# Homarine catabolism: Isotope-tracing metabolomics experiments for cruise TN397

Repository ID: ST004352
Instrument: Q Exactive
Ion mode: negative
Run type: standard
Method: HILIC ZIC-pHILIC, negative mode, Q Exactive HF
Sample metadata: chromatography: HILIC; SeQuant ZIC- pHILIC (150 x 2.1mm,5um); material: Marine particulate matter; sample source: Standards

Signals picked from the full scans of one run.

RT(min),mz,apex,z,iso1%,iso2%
22.28,214.0805,5.8e4,-,-,-
22.31,61.0013,2.8e5,-,-,-
22.31,61.0083,5.3e4,-,-,-
22.31,108.0274,4.3e4,-,-,-
22.31,218.1046,3.8e4,-,-,-
22.31,139.0616,3.7e4,-,-,-
22.35,124.0395,4.8e4,-,-,-
22.35,222.9301,4.6e4,-,-,-
22.35,119.0479,3.8e4,-,-,-
22.36,97.0397,4.9e5,-,-,-
22.36,96.0557,2.2e5,-,-,-
22.36,243.1001,6.6e4,-,-,-
22.36,178.0728,5.5e4,-,-,-
22.36,180.0410,5.3e4,-,-,-
22.36,226.0735,5.0e4,-,-,-
22.36,211.0737,5.0e4,-,-,-
22.36,121.0034,4.4e4,-,-,-
22.36,167.0457,4.1e4,-,-,-
22.36,272.9244,3.9e4,-,-,-
22.36,108.0323,3.8e4,-,-,-
22.36,237.0895,3.7e4,-,-,-
22.39,194.0569,4.8e4,-,-,-
22.39,146.0464,4.7e4,-,-,-
22.41,117.0201,6.2e4,-,-,-
22.41,93.0194,6.2e4,-,-,-
22.41,181.0727,4.3e4,-,-,-
22.44,61.0089,6.7e4,-,-,-
22.44,168.0773,6.4e4,-,-,-
22.44,213.0885,4.0e4,-,-,-
22.45,208.9497,5.5e4,-,-,-
22.47,91.0210,1.9e5,-,-,-
22.47,143.1070,1.6e5,-,-,-
22.47,61.0269,8.8e4,-,-,-
22.48,214.0809,6.8e4,-,-,-
22.48,219.0886,4.5e4,-,-,-
22.48,164.0572,4.3e4,-,-,-
22.48,144.0195,4.2e4,-,-,-
22.50,61.0100,4.9e4,-,-,-
22.50,131.0434,4.0e4,-,-,-
22.52,61.0367,4.8e4,-,-,-
